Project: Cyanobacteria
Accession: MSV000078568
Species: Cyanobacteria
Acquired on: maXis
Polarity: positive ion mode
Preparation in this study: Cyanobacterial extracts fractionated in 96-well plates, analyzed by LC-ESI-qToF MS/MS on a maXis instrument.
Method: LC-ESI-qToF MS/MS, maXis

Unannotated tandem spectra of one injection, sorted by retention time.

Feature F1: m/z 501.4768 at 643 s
strong (>30%): 226.950
medium (5-30%): 158.963 184.888 227.955 287.190 362.927 362.963 400.328 430.904 433.330 460.205 461.341 499.312 499.365

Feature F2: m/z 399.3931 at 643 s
strong (>30%): 69.913 184.882 233.017 265.964 271.149 283.718 329.235 378.740 397.027 397.207 397.291 397.342

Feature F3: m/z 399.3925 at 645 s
strong (>30%): 122.099 184.882 191.147 226.951 242.195 284.818 345.725 354.369 357.146 364.105 380.326 381.736 397.245 397.297

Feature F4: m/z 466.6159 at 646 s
strong (>30%): 425.338 463.351 464.295 464.355
medium (5-30%): 128.952 217.080 226.953 236.046 242.285 252.882 287.815 426.346 463.287 463.771

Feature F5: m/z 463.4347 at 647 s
strong (>30%): 122.055 226.955 242.281 378.036 405.313 419.311 421.336 450.773 454.074 454.927 461.339 461.415 461.445 461.500

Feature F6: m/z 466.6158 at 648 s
strong (>30%): 463.354 464.359
medium (5-30%): 177.089 242.281 257.139 265.007 301.247 322.109 330.250 382.172 425.334 428.363 463.292 464.306

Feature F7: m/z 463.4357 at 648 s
strong (>30%): 149.019 154.093 158.965 166.847 226.953 263.267 268.984 318.306 371.322 420.897 421.345 460.368 460.785 461.336

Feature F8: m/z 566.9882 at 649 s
strong (>30%): 226.949 362.926 430.913
medium (5-30%): 158.961 226.884 252.247 284.975 294.933 362.992 525.329 534.330 547.046 564.641 565.390

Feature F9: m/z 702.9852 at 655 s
strong (>30%): 226.952 362.923 430.914
medium (5-30%): 158.962 298.301 349.193 431.919 452.232 498.901 499.905 566.883 636.421 699.492 701.389

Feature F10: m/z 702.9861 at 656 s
strong (>30%): 226.950 430.915 566.886
medium (5-30%): 158.963 326.881 362.929 431.924 498.899 634.879 636.425 654.841 699.483 699.611 701.395

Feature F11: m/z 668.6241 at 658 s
strong (>30%): 226.953 259.128 299.161 327.170 362.929 430.922 602.459 606.494
medium (5-30%): 207.132 251.175 282.219 311.296 401.952 412.247

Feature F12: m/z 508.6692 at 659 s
strong (>30%): 199.126 212.238 256.264 256.296 267.167 285.307 293.210 314.340 355.223 441.309 465.375 466.380 506.432 506.519
